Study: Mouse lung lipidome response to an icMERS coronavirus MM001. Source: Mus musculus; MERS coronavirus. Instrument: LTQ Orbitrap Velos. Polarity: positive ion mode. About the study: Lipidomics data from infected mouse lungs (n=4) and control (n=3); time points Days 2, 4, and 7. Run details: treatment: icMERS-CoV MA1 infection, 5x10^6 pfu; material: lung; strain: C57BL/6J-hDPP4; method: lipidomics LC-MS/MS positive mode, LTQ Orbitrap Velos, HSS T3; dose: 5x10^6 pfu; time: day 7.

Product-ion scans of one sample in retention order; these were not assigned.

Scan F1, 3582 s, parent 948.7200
{"peak_mz": [930.8915, 606.7687, 624.7496, 605.7744, 931.6443, 604.7347],
 "intensity": [100, 21, 12, 12, 6, 6]}

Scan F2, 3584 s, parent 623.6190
{"peak_mz": [565.7120, 605.8439],
 "intensity": [100, 15]}

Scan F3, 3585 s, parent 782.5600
{"peak_mz": [641.7120, 184.0793, 393.3726, 723.6580, 392.3894, 764.6892, 365.3267, 364.3206, 394.3513, 390.3511, 391.3747, 419.4295, 418.4283, 389.3112],
 "intensity": [100, 34, 20, 16, 13, 13, 12, 11, 10, 8, 8, 6, 6, 4]}

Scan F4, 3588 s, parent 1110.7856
{"peak_mz": [528.3922, 1093.1335, 1074.5177, 948.3304, 749.7761, 499.5241, 427.1983, 821.7041, 459.6508, 1007.0736, 970.1735, 806.7084, 504.5417, 798.4858],
 "intensity": [100, 56, 50, 45, 31, 31, 28, 27, 26, 26, 26, 24, 22, 20]}

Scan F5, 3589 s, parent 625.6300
{"peak_mz": [567.7241, 569.4953, 607.7177, 608.7104, 566.8420, 313.3395, 369.2944, 370.2960, 354.9741, 570.3771, 357.2810, 590.6584, 282.2386, 328.4007],
 "intensity": [100, 90, 65, 31, 21, 9, 8, 8, 6, 6, 5, 5, 4, 4]}

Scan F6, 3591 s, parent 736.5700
{"peak_mz": [184.0733, 185.0769, 186.0776, 125.0000],
 "intensity": [100, 25, 11, 6]}

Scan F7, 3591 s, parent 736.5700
{"peak_mz": [184.0871, 185.0482, 186.0700, 612.8340],
 "intensity": [100, 33, 12, 8]}

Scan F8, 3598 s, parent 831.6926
{"peak_mz": [184.1913, 813.8218, 446.4491, 447.4575, 772.6847],
 "intensity": [100, 17, 9, 9, 4]}

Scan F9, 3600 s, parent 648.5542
{"peak_mz": [631.6497, 327.3403, 630.7656, 613.6445, 287.2886, 361.3401, 269.3387],
 "intensity": [100, 100, 20, 18, 17, 12, 5]}

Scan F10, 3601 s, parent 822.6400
{"peak_mz": [681.7089, 184.0144, 763.7880, 582.5386, 554.5242],
 "intensity": [100, 96, 17, 5, 3]}

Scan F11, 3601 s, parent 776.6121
{"peak_mz": [184.0983, 392.4182, 385.3929, 758.6464, 185.0386, 390.3858, 652.7488, 733.7637, 635.7200, 388.3713, 591.6754],
 "intensity": [100, 47, 15, 14, 8, 7, 7, 6, 5, 4, 4]}

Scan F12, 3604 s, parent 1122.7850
{"peak_mz": [1105.1357, 512.4397, 1011.0985, 539.3352, 540.5070, 488.4268, 495.3412, 472.3979, 666.7491, 636.6804, 489.4386, 981.9723, 455.3510, 496.4813],
 "intensity": [100, 26, 25, 24, 21, 18, 17, 16, 16, 16, 14, 14, 14, 12]}
